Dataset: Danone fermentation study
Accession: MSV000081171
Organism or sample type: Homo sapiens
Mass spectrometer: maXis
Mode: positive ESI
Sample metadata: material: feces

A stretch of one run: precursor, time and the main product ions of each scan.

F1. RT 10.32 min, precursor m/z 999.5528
MZ	Int. %
337.104	100
338.107	21
685.434	14
686.438	5
999.548	2

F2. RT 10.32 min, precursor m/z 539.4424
MZ	Int. %
90.979	8
105.072	8
130.076	8
160.929	10
214.132	9
227.137	25
254.253	7
271.246	7
281.299	13
282.280	24
283.228	7
283.278	15
299.308	9
397.272	6
505.392	7
536.369	6
536.613	16
537.230	13
537.500	7
537.535	16
537.618	6
539.437	100

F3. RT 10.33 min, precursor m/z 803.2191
MZ	Int. %
87.045	3
117.092	2
175.133	3
186.126	2
233.174	2
291.218	2
383.259	3
389.250	3
409.266	3
438.288	3
447.295	3
525.347	3
795.542	5
799.609	3
799.909	3
800.251	2
800.547	8
800.605	3
800.890	4
801.230	21
801.571	28
803.220	100

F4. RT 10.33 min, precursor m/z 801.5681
MZ	Int. %
99.080	25
117.069	19
117.091	20
175.131	18
262.253	47
362.257	18
389.259	22
438.289	34
447.294	35
467.308	48
496.330	24
505.320	24
554.376	20
612.914	20
679.460	33
686.794	22
699.976	18
795.554	40
796.548	25
798.620	29
799.613	42
801.563	100

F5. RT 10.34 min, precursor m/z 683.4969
MZ	Int. %
99.080	53
117.091	59
175.133	53
186.126	55
247.828	69
273.189	55
305.870	63
365.136	58
366.138	100
389.251	79
409.265	62
447.293	73
467.309	61
495.260	60
505.336	59
551.327	59
563.371	52
621.417	69
663.454	96
664.458	79
679.460	93
680.461	60

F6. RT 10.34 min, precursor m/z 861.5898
MZ	Int. %
233.176	6
389.251	9
496.324	6
505.341	7
525.355	10
554.382	9
583.400	13
679.462	8
795.533	7
802.884	13
803.230	12
803.554	6
857.613	9
857.668	62
858.066	10
858.597	7
858.669	46
858.922	7
859.279	26
859.610	34
859.946	21
861.601	100

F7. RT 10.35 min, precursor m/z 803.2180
MZ	Int. %
87.046	2
99.080	2
117.090	3
157.122	3
175.133	2
233.174	2
467.318	3
496.326	3
496.826	2
506.333	2
524.358	2
563.371	2
737.496	2
795.554	3
796.544	2
799.582	5
800.242	2
800.552	7
800.875	7
801.233	16
801.571	26
803.220	100

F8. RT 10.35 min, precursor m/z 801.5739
MZ	Int. %
117.090	64
244.162	34
255.158	36
429.281	34
438.288	39
438.794	42
467.812	66
525.354	38
554.371	36
563.373	42
583.400	34
583.897	36
612.410	40
621.417	47
679.448	38
737.503	57
795.538	70
796.558	56
797.597	55
799.525	42
799.593	73
801.579	100

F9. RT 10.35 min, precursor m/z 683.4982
MZ	Int. %
81.030	58
99.080	61
117.092	67
186.122	55
286.857	45
305.871	53
306.207	47
365.134	57
366.140	56
389.252	89
409.266	61
438.286	68
447.294	70
467.307	59
467.811	46
496.332	54
505.333	76
563.373	66
621.416	74
663.444	62
664.460	47
679.464	100

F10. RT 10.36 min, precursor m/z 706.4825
MZ	Int. %
81.032	5
186.121	3
244.163	3
267.187	4
337.106	4
365.136	100
366.141	17
387.244	3
554.386	3
670.439	4
686.801	41
687.139	37
687.470	14
687.803	11
688.137	7
703.526	9
704.167	3
704.487	11
704.577	4
704.825	7
704.971	4
706.489	43

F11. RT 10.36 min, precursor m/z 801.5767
MZ	Int. %
87.043	46
99.081	50
101.094	51
115.075	43
117.090	74
157.121	48
233.174	45
496.333	56
505.337	55
525.352	47
525.849	53
583.901	47
612.416	41
621.415	55
679.455	67
737.499	58
795.546	55
797.576	67
799.494	46
799.591	100
799.642	83
799.910	77

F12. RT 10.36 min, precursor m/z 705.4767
MZ	Int. %
87.042	7
115.075	5
175.131	6
258.163	6
337.104	10
365.091	5
365.135	100
366.097	5
366.134	9
371.242	5
483.993	5
583.397	4
686.801	20
687.141	23
687.483	6
688.140	5
702.407	5
702.515	7
702.596	5
703.542	8
703.806	6
705.477	46

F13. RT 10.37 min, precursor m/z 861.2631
MZ	Int. %
87.042	6
101.070	5
117.091	5
233.170	4
363.907	5
438.793	5
496.336	6
525.863	4
737.513	6
795.534	5
802.883	13
803.220	10
803.542	6
851.950	4
857.668	53
857.976	4
858.612	7
858.672	34
859.278	10
859.612	23
859.680	11
861.263	100

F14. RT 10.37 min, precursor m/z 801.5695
MZ	Int. %
87.045	12
99.081	24
117.090	20
157.122	14
175.132	11
389.272	11
409.266	12
447.294	13
487.328	12
505.338	10
641.432	12
679.466	10
737.508	11
795.545	23
797.589	18
797.629	12
798.614	10
799.242	10
799.585	29
799.678	10
799.915	17
801.569	100

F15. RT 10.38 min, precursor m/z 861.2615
MZ	Int. %
101.095	4
159.138	5
175.134	5
554.369	6
795.544	5
802.887	7
803.223	12
803.565	7
804.221	5
826.560	4
853.577	5
857.302	5
857.604	10
857.668	50
857.947	5
858.558	6
858.671	40
858.927	5
859.269	16
859.611	14
859.673	15
861.263	100

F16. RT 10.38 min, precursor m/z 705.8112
MZ	Int. %
87.045	5
99.081	5
101.069	6
101.098	5
117.090	12
186.119	6
229.128	4
365.134	100
366.136	20
367.137	7
429.281	5
661.467	4
686.802	24
687.142	24
687.478	14
697.497	5
702.518	6
702.554	5
703.531	9
703.800	7
704.159	12
705.810	54

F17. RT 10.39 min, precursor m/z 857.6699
MZ	Int. %
87.044	6
117.092	15
283.261	9
371.240	6
380.251	7
438.292	7
467.314	9
525.855	6
554.375	8
554.877	7
563.384	6
641.936	8
802.880	18
803.220	13
803.887	10
853.587	14
853.670	14
854.604	10
854.708	9
855.597	13
855.661	9
857.673	100

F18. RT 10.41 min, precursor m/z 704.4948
MZ	Int. %
87.043	14
163.076	6
175.131	9
203.125	6
215.145	10
229.140	10
331.216	6
337.103	6
365.135	100
366.138	31
383.260	6
389.253	7
417.260	7
419.251	17
583.395	5
686.805	9
687.176	6
701.471	9
701.534	23
702.498	7
702.532	10
702.575	11

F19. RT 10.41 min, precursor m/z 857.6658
MZ	Int. %
81.030	5
99.082	5
117.090	6
157.121	6
283.265	11
467.309	8
496.339	7
554.365	7
583.392	7
599.421	5
621.415	5
699.470	5
795.560	5
802.877	7
803.224	8
803.558	9
803.891	8
853.574	11
853.711	7
854.593	6
855.639	6
857.669	100

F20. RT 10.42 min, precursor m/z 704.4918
MZ	Int. %
87.043	13
117.092	13
186.101	7
203.129	7
305.873	10
365.133	100
366.141	14
409.262	7
417.263	10
419.249	13
420.260	8
438.294	11
583.397	9
686.803	11
687.131	9
698.146	8
701.385	7
701.540	11
702.500	11
702.543	13
702.586	7
702.859	8

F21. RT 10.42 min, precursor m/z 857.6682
MZ	Int. %
87.044	5
284.263	9
409.271	4
438.293	5
447.289	6
467.312	5
496.348	5
505.335	4
525.346	4
554.375	6
563.371	5
621.404	4
679.470	4
738.508	5
802.873	10
803.225	7
803.547	8
853.601	6
854.592	5
854.671	4
855.648	8
857.669	100

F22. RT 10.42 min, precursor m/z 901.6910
MZ	Int. %
81.032	5
115.075	2
184.217	2
283.265	4
284.269	4
337.107	3
487.335	3
559.517	4
577.046	2
613.408	3
763.564	3
879.094	3
897.672	9
897.738	8
898.672	7
899.114	6
899.266	5
899.587	7
899.635	9
899.942	5
900.128	3
901.694	100

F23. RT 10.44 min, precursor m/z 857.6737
MZ	Int. %
117.089	4
284.268	4
313.203	4
389.259	5
409.269	5
447.291	7
467.301	5
554.365	9
583.889	6
612.421	5
679.459	5
737.492	4
796.556	5
802.883	13
803.212	9
803.551	8
853.552	6
853.638	6
853.723	4
854.594	6
855.653	7
857.670	100

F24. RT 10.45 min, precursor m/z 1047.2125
MZ	Int. %
87.045	5
203.124	5
417.245	3
459.292	2
591.365	2
621.414	4
679.466	3
765.499	3
794.540	2
795.556	2
853.596	2
974.525	2
1023.679	3
1023.731	4
1024.197	5
1024.699	3
1025.206	3
1044.231	13
1044.720	13
1045.076	3
1045.235	12
1047.210	100

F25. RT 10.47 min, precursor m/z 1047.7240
MZ	Int. %
81.031	2
87.044	8
429.275	2
707.425	2
795.554	3
853.583	2
939.620	2
995.173	2
1009.713	2
1023.691	4
1024.192	5
1024.715	3
1025.205	4
1025.725	3
1026.499	2
1040.766	3
1044.227	17
1044.586	3
1044.733	15
1045.242	13
1045.754	10
1047.726	100

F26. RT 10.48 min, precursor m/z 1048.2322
MZ	Int. %
81.031	3
87.046	7
117.092	3
203.131	2
255.153	2
429.284	2
621.421	2
853.595	4
995.685	2
1018.194	2
1018.717	3
1023.711	6
1024.214	6
1024.712	4
1025.217	3
1044.229	6
1044.725	15
1045.256	17
1045.749	9
1046.257	10
1046.710	93
1048.233	100

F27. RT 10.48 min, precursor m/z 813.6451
MZ	Int. %
87.043	2
101.068	2
175.136	2
215.150	2
283.266	4
284.265	5
701.511	4
706.163	2
706.497	2
753.653	2
769.486	2
784.907	3
792.045	2
807.398	2
809.693	3
810.594	3
811.536	3
811.609	8
811.700	3
811.827	2
812.006	3
813.644	100

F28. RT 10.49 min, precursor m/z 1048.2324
MZ	Int. %
87.043	7
233.177	2
621.422	2
679.467	3
737.502	3
795.543	3
796.529	3
853.582	3
911.642	3
1023.705	3
1024.199	5
1024.743	3
1025.204	3
1044.227	9
1044.669	3
1044.731	14
1045.240	20
1045.755	14
1046.249	10
1046.506	3
1046.704	72
1048.233	100

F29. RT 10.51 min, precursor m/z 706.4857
MZ	Int. %
81.031	2
87.044	5
99.079	4
101.097	2
117.091	5
175.131	2
186.124	2
267.177	2
302.209	2
325.221	3
363.914	2
365.137	12
409.766	2
496.331	2
505.338	2
525.352	2
621.417	2
703.815	4
704.149	5
704.495	8
704.830	7
706.486	100

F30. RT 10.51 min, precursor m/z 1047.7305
MZ	Int. %
81.031	2
87.044	7
117.093	2
215.143	2
429.291	2
621.418	2
679.464	3
680.476	2
737.517	2
795.553	3
911.637	2
912.640	2
995.674	2
1023.708	2
1024.241	2
1024.681	3
1025.712	2
1044.236	7
1044.735	10
1045.244	16
1045.762	6
1047.727	100

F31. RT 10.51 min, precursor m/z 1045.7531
MZ	Int. %
87.044	48
117.090	18
200.123	18
447.297	16
505.344	22
621.414	17
679.473	27
737.503	39
777.534	18
795.537	31
802.874	16
853.584	23
854.587	26
1024.203	31
1024.725	20
1027.706	19
1041.770	18
1042.783	23
1043.772	17
1044.146	18
1044.232	100
1045.742	95

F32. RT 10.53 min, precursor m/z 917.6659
MZ	Int. %
197.078	9
493.294	10
543.338	13
613.403	8
614.391	8
681.448	11
706.482	12
789.990	7
818.588	7
860.948	19
861.279	16
861.589	24
861.939	9
885.634	10
899.655	11
900.658	18
913.625	7
913.705	14
914.681	12
915.640	12
915.687	12
917.666	100

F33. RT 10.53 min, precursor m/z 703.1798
MZ	Int. %
87.044	42
99.080	40
117.091	100
175.135	36
233.175	41
267.178	44
305.874	37
365.137	95
380.251	36
389.253	48
409.267	74
438.287	59
447.298	61
467.302	39
505.337	36
525.353	61
563.379	40
621.419	41
679.462	57
699.479	46
699.983	49
701.525	61

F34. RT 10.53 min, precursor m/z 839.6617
MZ	Int. %
101.071	4
309.276	4
310.284	9
336.950	4
345.152	4
527.295	4
531.365	4
701.518	5
820.558	4
835.596	5
835.705	5
836.092	4
836.545	4
836.587	6
836.702	9
837.042	3
837.487	4
837.563	4
837.616	6
837.656	8
837.705	5
839.658	100

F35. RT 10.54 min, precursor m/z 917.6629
MZ	Int. %
309.279	13
365.135	11
481.330	9
494.303	10
613.406	20
747.531	9
749.520	11
791.577	13
860.928	14
861.260	15
861.567	10
861.942	14
862.007	9
899.658	26
900.656	20
913.638	14
913.714	14
914.581	9
914.676	14
915.634	12
915.684	12
917.663	100

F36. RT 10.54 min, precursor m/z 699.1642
MZ	Int. %
81.032	29
87.046	100
117.092	48
157.124	39
175.134	34
267.179	29
273.186	32
306.205	31
325.219	27
331.210	27
380.253	31
389.250	43
409.270	29
438.288	41
447.290	84
467.311	47
496.334	31
505.337	65
525.346	38
621.423	38
679.462	45
696.470	76

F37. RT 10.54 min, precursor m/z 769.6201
MZ	Int. %
102.066	2
149.060	3
283.258	3
284.269	3
339.359	2
365.132	3
388.250	2
481.301	2
511.334	2
551.447	2
699.557	2
747.920	2
765.477	3
765.597	3
765.660	3
766.537	5
766.591	3
766.656	3
767.527	6
767.593	8
767.788	2
769.624	100

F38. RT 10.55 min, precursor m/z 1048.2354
MZ	Int. %
81.032	1
175.128	1
563.375	1
619.407	1
679.465	3
737.513	1
795.557	1
853.607	1
911.633	2
969.651	1
1009.724	1
1024.201	1
1024.687	1
1044.235	5
1044.720	5
1045.166	2
1045.248	15
1045.750	13
1045.858	2
1046.256	10
1046.706	23
1048.233	100

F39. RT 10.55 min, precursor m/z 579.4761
MZ	Int. %
87.043	11
101.063	6
144.934	5
157.106	7
164.921	11
231.201	5
253.105	7
262.109	6
265.185	5
295.203	27
296.210	16
337.107	18
507.998	5
539.025	6
576.357	6
576.395	6
576.450	6
576.551	6
577.320	7
577.407	8
577.440	7
579.481	100

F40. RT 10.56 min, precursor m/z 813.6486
MZ	Int. %
87.044	3
101.063	2
283.238	1
283.264	3
284.268	4
337.109	2
390.188	1
437.278	2
661.440	1
791.536	2
793.524	2
809.536	2
809.624	3
809.699	3
810.217	2
810.650	1
810.714	2
810.902	2
811.621	3
811.883	1
812.064	2
813.647	100

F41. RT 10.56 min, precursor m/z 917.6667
MZ	Int. %
101.069	9
189.165	8
257.080	10
545.335	15
613.385	17
749.494	10
802.890	10
817.570	9
860.929	13
861.272	20
861.588	11
862.265	17
899.661	23
900.669	9
913.672	22
913.733	9
914.586	10
914.685	11
915.645	16
915.685	13
915.725	15
917.660	100

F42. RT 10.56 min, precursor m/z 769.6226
MZ	Int. %
101.072	2
117.090	2
283.265	3
284.269	3
337.094	2
419.250	2
457.290	3
503.319	2
513.380	2
533.277	2
602.397	2
689.708	2
706.815	5
765.484	3
765.666	2
766.546	3
766.606	5
767.545	2
767.601	6
767.776	2
768.050	2
769.620	100

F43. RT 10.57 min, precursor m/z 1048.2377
MZ	Int. %
87.043	2
117.091	2
447.303	1
505.328	1
563.375	1
621.425	2
622.424	1
679.462	3
680.469	1
737.502	1
795.548	2
853.585	1
911.638	1
912.632	1
1044.229	2
1044.673	1
1044.735	4
1045.254	13
1045.755	11
1046.261	10
1046.718	18
1048.234	100

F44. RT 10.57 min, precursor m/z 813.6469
MZ	Int. %
115.072	1
117.092	1
153.139	2
282.250	1
283.262	4
284.265	2
335.223	1
497.325	2
527.215	1
706.155	1
706.499	1
777.855	1
796.558	2
809.678	2
810.632	1
810.691	3
810.900	1
811.540	3
811.625	4
811.686	2
811.877	1
813.646	100

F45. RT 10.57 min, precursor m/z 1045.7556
MZ	Int. %
87.043	14
175.134	20
186.123	9
447.293	20
563.378	9
621.408	13
679.462	16
680.480	9
706.500	9
737.504	18
795.537	18
796.559	14
853.592	18
854.612	9
911.623	10
969.676	17
970.700	10
1042.254	9
1042.768	9
1043.273	8
1044.232	42
1045.758	100

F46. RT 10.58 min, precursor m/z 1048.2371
MZ	Int. %
87.044	2
117.089	1
157.123	1
389.255	1
447.294	2
563.380	2
622.431	1
679.465	2
680.462	1
737.516	2
795.534	2
853.594	1
911.632	2
1024.709	1
1044.236	3
1044.729	3
1045.143	1
1045.258	14
1045.754	15
1046.255	13
1046.710	13
1048.235	100

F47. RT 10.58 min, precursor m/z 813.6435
MZ	Int. %
87.044	5
223.096	2
233.168	3
283.262	5
284.270	7
365.138	2
475.299	2
559.333	2
624.065	2
706.499	2
727.485	2
809.555	2
809.624	2
809.693	3
810.541	2
810.621	2
810.683	3
811.561	3
811.629	3
811.656	4
812.071	2
813.645	100

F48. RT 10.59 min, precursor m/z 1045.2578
MZ	Int. %
87.043	27
99.081	23
101.097	12
117.088	26
175.134	22
389.248	13
447.293	28
505.333	13
563.382	26
621.412	14
679.469	39
737.495	23
795.538	33
853.585	29
854.612	14
911.628	20
912.639	20
939.620	10
969.671	14
1024.190	12
1027.746	11
1045.256	100

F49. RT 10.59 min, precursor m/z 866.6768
MZ	Int. %
87.043	3
229.141	3
371.244	3
565.431	3
581.411	5
706.144	5
706.475	3
706.806	3
795.593	3
841.920	4
861.604	5
861.914	4
862.274	17
862.611	11
862.913	4
863.189	4
863.571	11
863.673	14
864.584	8
864.685	7
864.805	3
866.666	100

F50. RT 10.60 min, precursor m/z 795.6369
MZ	Int. %
99.080	11
117.091	12
157.120	5
186.124	6
215.148	6
233.173	8
247.830	9
306.207	6
325.220	5
438.299	9
447.296	11
467.310	10
496.331	7
505.344	5
525.344	7
525.862	7
621.424	6
679.455	7
737.502	6
793.499	31
793.613	5
795.635	100

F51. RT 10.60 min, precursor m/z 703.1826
MZ	Int. %
117.091	93
157.107	48
175.134	62
186.125	41
267.178	54
305.874	57
325.221	58
331.214	45
365.136	100
371.241	44
380.249	52
389.257	66
438.290	66
447.294	59
467.311	94
496.336	43
496.831	53
505.333	81
525.351	45
563.381	41
621.426	46
679.462	73

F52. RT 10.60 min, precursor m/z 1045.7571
MZ	Int. %
81.030	13
157.121	15
175.131	11
389.251	18
447.296	23
505.332	16
563.374	18
621.419	26
679.463	18
680.456	10
737.508	21
795.548	28
796.561	13
853.600	21
854.593	10
911.632	16
912.649	14
969.691	13
1042.771	10
1043.777	18
1044.228	25
1045.755	100

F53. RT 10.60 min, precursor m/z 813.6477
MZ	Int. %
115.076	2
283.264	5
284.266	3
337.098	2
361.232	2
382.935	2
387.244	2
656.414	1
706.158	2
735.502	2
745.572	2
763.500	1
792.044	2
809.547	2
809.691	4
810.560	2
810.666	3
811.210	2
811.591	5
811.636	5
812.081	2
813.645	100

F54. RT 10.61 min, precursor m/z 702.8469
MZ	Int. %
99.081	57
117.091	73
244.168	61
247.833	79
267.179	85
305.871	60
365.134	87
389.251	76
409.267	54
438.291	93
447.296	80
467.315	91
467.811	57
496.339	54
505.335	89
525.351	58
563.378	83
621.418	85
679.458	93
680.472	57
699.477	100
699.561	64

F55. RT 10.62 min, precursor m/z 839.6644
MZ	Int. %
115.072	3
117.092	2
237.104	2
309.277	4
310.283	2
555.366	2
664.625	5
682.641	2
683.651	2
807.538	3
822.207	2
835.604	2
835.661	4
835.717	3
836.083	3
836.570	3
836.630	2
837.035	2
837.596	4
837.635	3
837.671	4
839.661	100

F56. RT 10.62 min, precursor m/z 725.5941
MZ	Int. %
233.179	4
401.224	3
402.235	5
411.363	3
563.374	3
685.313	3
685.435	51
686.439	25
687.443	7
706.150	19
706.489	30
706.821	22
707.160	6
707.496	6
709.801	3
722.530	5
722.577	3
722.622	4
723.164	5
723.562	5
723.857	7
725.592	100

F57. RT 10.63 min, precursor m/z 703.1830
MZ	Int. %
99.081	54
117.091	62
267.175	68
286.862	39
305.873	42
325.218	39
365.136	100
380.248	48
387.248	43
389.254	52
409.269	60
438.291	52
438.788	37
447.294	58
467.306	38
496.332	51
505.339	67
525.351	42
563.376	64
679.461	69
699.553	38
700.561	38

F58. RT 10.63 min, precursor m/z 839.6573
MZ	Int. %
87.045	3
117.090	2
175.135	2
262.253	2
309.282	6
310.286	7
563.401	2
646.622	2
664.596	2
664.639	3
682.638	3
821.577	3
835.171	2
835.609	2
835.661	3
835.725	3
836.605	4
836.722	3
836.927	2
837.600	6
837.660	3
839.664	100

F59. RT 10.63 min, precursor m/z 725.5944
MZ	Int. %
283.262	3
305.870	3
337.103	2
350.717	3
401.232	6
403.247	3
487.320	3
523.873	2
685.433	28
686.430	12
687.441	5
706.147	16
706.490	22
706.825	12
707.153	5
713.621	3
722.470	2
723.151	3
723.488	7
723.586	9
723.847	7
725.593	100

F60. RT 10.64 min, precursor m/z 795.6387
MZ	Int. %
99.078	4
117.091	13
157.120	8
175.132	5
233.178	4
313.200	5
389.253	4
409.778	5
438.286	4
447.294	5
467.285	5
496.333	9
505.337	6
525.346	7
525.862	6
554.377	9
583.897	4
621.418	6
737.506	5
793.495	27
793.620	7
795.635	100

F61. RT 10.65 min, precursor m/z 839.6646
MZ	Int. %
121.099	2
293.718	2
309.285	8
310.288	3
495.337	2
497.338	2
523.374	2
664.617	3
682.629	4
703.518	3
756.499	3
774.184	2
822.220	2
835.706	3
836.546	4
836.652	3
836.713	3
837.482	4
837.541	3
837.605	5
837.673	5
839.662	100

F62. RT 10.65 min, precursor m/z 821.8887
MZ	Int. %
81.029	8
87.043	13
101.070	6
203.131	6
226.956	7
233.170	6
258.165	6
267.178	6
365.736	6
438.293	7
568.434	6
582.380	6
802.889	31
803.216	27
803.563	14
818.257	6
818.583	15
818.944	10
819.611	18
819.906	27
820.245	28
821.891	100

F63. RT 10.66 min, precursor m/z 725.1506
MZ	Int. %
87.045	20
115.074	7
117.091	11
285.848	6
296.199	6
341.220	6
387.245	8
417.243	5
525.357	6
685.439	51
686.439	18
706.153	33
706.491	36
706.831	12
707.155	9
721.506	8
721.646	7
722.503	8
723.166	10
723.500	17
723.562	9
725.152	100
